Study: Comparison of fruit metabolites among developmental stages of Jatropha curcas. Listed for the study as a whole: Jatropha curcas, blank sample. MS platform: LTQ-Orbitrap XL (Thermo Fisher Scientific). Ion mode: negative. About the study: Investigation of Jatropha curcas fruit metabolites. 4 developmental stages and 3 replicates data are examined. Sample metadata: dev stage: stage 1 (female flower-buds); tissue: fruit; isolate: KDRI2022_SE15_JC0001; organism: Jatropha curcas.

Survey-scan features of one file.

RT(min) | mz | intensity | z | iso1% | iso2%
13.23 | 680.175 | 7.8e5 | 1 | 39 | -
13.23 | 442.995 | 7.3e5 | - | - | -
13.23 | 663.140 | 7.0e5 | 1 | 27 | -
13.23 | 271.045 | 5.8e5 | - | - | -
13.23 | 204.087 | 1.6e5 | - | - | -
13.23 | 157.062 | 1.6e5 | - | - | -
13.26 | 954.195 | 1.8e5 | - | - | -
13.29 | 144.066 | 1.7e5 | - | - | -
13.31 | 868.111 | 5.6e5 | 1 | 31 | -
13.31 | 537.041 | 2.1e5 | - | - | -
13.31 | 411.525 | 1.7e5 | - | - | -
13.34 | 660.650 | 2.5e5 | 2 | 51 | -
13.34 | 293.123 | 1.5e5 | - | - | -
13.37 | 795.329 | 2.8e5 | 2 | 93 | -
13.39 | 536.037 | 1.2e6 | - | - | -
13.39 | 528.935 | 3.3e5 | 1 | 11 | 13
13.39 | 512.961 | 3.1e5 | - | - | -
13.39 | 125.024 | 3.0e5 | - | - | -
13.39 | 246.486 | 1.9e5 | - | - | -
13.39 | 159.066 | 1.8e5 | - | - | -
13.39 | 552.183 | 1.7e5 | - | - | -
13.39 | 564.068 | 1.5e5 | - | - | -
13.42 | 660.149 | 5.2e5 | 1 | 25 | -
13.42 | 235.118 | 3.7e5 | - | - | -
13.42 | 232.082 | 3.7e5 | - | - | -
13.42 | 145.050 | 2.4e5 | - | - | -
13.42 | 519.229 | 1.9e5 | - | - | -
13.42 | 1049.285 | 1.5e5 | - | - | -
13.45 | 429.160 | 5.7e5 | - | - | -
13.45 | 1449.790 | 1.5e5 | - | - | -
13.47 | 205.071 | 8.5e5 | 1 | 7 | -
13.50 | 493.118 | 4.5e5 | 1 | 21 | -
13.50 | 325.113 | 4.2e5 | - | - | -
13.50 | 291.071 | 4.0e5 | - | - | -
13.50 | 337.077 | 3.7e5 | 1 | 13 | -
13.50 | 640.180 | 2.1e5 | 1 | 33 | -
13.50 | 231.050 | 1.8e5 | - | - | -
13.50 | 175.061 | 1.5e5 | - | - | -
13.53 | 457.155 | 6.2e5 | 1 | 17 | -
13.53 | 279.108 | 3.0e5 | - | - | -
13.53 | 429.538 | 2.0e5 | - | - | -
13.53 | 660.396 | 1.9e5 | - | - | -
13.53 | 641.113 | 1.7e5 | 1 | 32 | -
13.53 | 329.087 | 1.4e5 | - | - | -
13.53 | 905.142 | 1.4e5 | 1 | 32 | -
13.56 | 660.176 | 3.8e5 | 1 | 27 | -
13.56 | 780.254 | 1.5e5 | 1 | 29 | -
13.56 | 648.213 | 1.4e5 | 1 | 33 | -
13.59 | 242.066 | 3.1e5 | 1 | 10 | -
13.59 | 648.133 | 1.9e5 | - | - | -
13.59 | 611.171 | 1.4e5 | - | - | -
13.59 | 303.071 | 1.4e5 | - | - | -
13.62 | 404.074 | 1.1e6 | 1 | 17 | 29
13.62 | 588.066 | 1.0e6 | 1 | 25 | 61
13.62 | 344.098 | 3.8e5 | 1 | 11 | -
13.62 | 1106.307 | 2.1e5 | 1 | 51 | -
13.62 | 431.093 | 2.0e5 | 1 | 17 | -
13.62 | 667.197 | 2.0e5 | 1 | 26 | -
13.62 | 458.092 | 1.8e5 | 1 | 19 | -
13.62 | 466.065 | 1.8e5 | - | - | -
13.65 | 206.045 | 4.2e5 | - | - | -
13.65 | 548.160 | 1.8e5 | 1 | 27 | -
13.67 | 414.103 | 8.6e5 | 1 | 20 | -
13.67 | 860.244 | 2.4e5 | - | - | -
13.67 | 982.492 | 1.5e5 | - | - | -
13.70 | 537.144 | 8.6e5 | 1 | 20 | -
13.70 | 700.171 | 8.3e5 | 1 | 29 | 7
13.70 | 690.166 | 2.1e5 | 1 | 36 | -
13.70 | 511.155 | 1.8e5 | - | - | -
13.70 | 662.192 | 1.4e5 | - | - | -
13.73 | 293.087 | 4.0e5 | 1 | 10 | -
13.73 | 276.018 | 2.2e5 | - | - | -
13.73 | 251.994 | 2.1e5 | - | - | -
13.76 | 142.051 | 8.4e5 | 1 | 6 | -
13.76 | 321.061 | 4.8e5 | 1 | 16 | -
13.76 | 367.066 | 4.6e5 | 1 | 17 | -
13.76 | 504.995 | 4.5e5 | 1 | 15 | -
13.76 | 153.019 | 3.3e5 | - | - | -
13.76 | 474.124 | 2.2e5 | - | - | -
13.76 | 173.045 | 2.1e5 | - | - | -
13.76 | 489.000 | 2.1e5 | - | - | -
13.76 | 670.170 | 2.0e5 | 1 | 29 | -
13.76 | 653.134 | 1.9e5 | - | - | -
13.79 | 680.175 | 1.1e6 | 1 | 29 | 8
13.79 | 609.123 | 1.0e6 | 1 | 33 | 6
13.79 | 271.045 | 6.9e5 | - | - | -
13.79 | 663.140 | 6.5e5 | 1 | 22 | -
13.79 | 367.043 | 5.8e5 | 1 | 13 | 31
13.79 | 551.035 | 4.7e5 | 1 | 19 | 62
13.79 | 535.129 | 3.0e5 | 1 | 18 | -
13.79 | 377.071 | 2.6e5 | - | - | -
13.79 | 394.062 | 2.3e5 | - | - | -
13.79 | 355.066 | 1.6e5 | - | - | -
13.79 | 421.061 | 1.5e5 | - | - | -
13.82 | 159.066 | 6.4e5 | 1 | 5 | -
13.82 | 401.108 | 3.7e5 | 1 | 15 | -
13.82 | 371.097 | 1.9e5 | 1 | 25 | -
13.82 | 215.140 | 1.5e5 | - | - | -
13.85 | 539.124 | 5.4e5 | 1 | 19 | -
13.85 | 842.228 | 2.2e5 | 1 | 40 | -
